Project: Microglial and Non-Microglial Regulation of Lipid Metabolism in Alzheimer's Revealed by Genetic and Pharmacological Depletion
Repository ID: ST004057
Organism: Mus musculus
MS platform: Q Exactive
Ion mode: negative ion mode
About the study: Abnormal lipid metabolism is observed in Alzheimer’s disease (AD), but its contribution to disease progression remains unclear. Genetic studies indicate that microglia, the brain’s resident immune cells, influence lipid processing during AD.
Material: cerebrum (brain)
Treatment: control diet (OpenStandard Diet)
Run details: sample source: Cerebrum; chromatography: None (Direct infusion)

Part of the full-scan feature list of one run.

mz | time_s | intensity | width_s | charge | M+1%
642.448 | 110 | 1.1e5 | 5 | - | -
702.963 | 110 | 1.1e5 | 3 | - | -
938.831 | 110 | 1.1e5 | 4 | - | -
566.951 | 110 | 1.0e5 | 4 | - | -
920.921 | 110 | 1.0e5 | 3 | - | -
820.930 | 110 | 1.0e5 | 3 | - | -
884.944 | 110 | 1.0e5 | 4 | - | -
971.467 | 110 | 1.0e5 | 5 | - | -
604.965 | 110 | 9.9e4 | 3 | - | -
851.428 | 110 | 9.8e4 | 3 | - | -
793.406 | 110 | 9.7e4 | 4 | - | -
593.323 | 110 | 9.4e4 | 5 | - | -
987.405 | 110 | 9.3e4 | 4 | - | -
834.947 | 110 | 8.9e4 | 3 | - | -
888.934 | 110 | 8.9e4 | 3 | - | -
746.510 | 110 | 8.0e4 | 5 | - | -
726.542 | 110 | 7.8e4 | 5 | - | -
639.263 | 110 | 7.7e4 | 4 | - | -
609.947 | 110 | 2.5e6 | 4 | 1 | 5
559.295 | 110 | 1.3e6 | 5 | 1 | 28
858.925 | 110 | 1.2e6 | 4 | 1 | 38
603.321 | 110 | 1.1e6 | 5 | 1 | 31
925.922 | 110 | 9.7e5 | 4 | 1 | 24
647.347 | 110 | 9.1e5 | 5 | 1 | 32
575.945 | 110 | 7.8e5 | 4 | - | -
617.945 | 110 | 6.6e5 | 4 | - | -
691.373 | 110 | 6.6e5 | 5 | 1 | 37
991.913 | 110 | 6.2e5 | 3 | 1 | 86
743.439 | 110 | 6.1e5 | 4 | - | -
560.452 | 110 | 6.0e5 | 3 | - | -
859.427 | 110 | 5.2e5 | 3 | 2 | 86
717.938 | 110 | 5.1e5 | 4 | - | -
650.941 | 110 | 4.9e5 | 3 | 1 | 35
634.946 | 110 | 4.8e5 | 4 | - | -
891.920 | 110 | 4.8e5 | 4 | - | -
726.437 | 110 | 4.6e5 | 4 | 2 | 78
793.435 | 110 | 4.5e5 | 4 | - | -
750.934 | 110 | 4.5e5 | 4 | - | -
667.461 | 110 | 4.4e5 | 4 | 1 | 30
800.930 | 110 | 4.4e5 | 3 | - | -
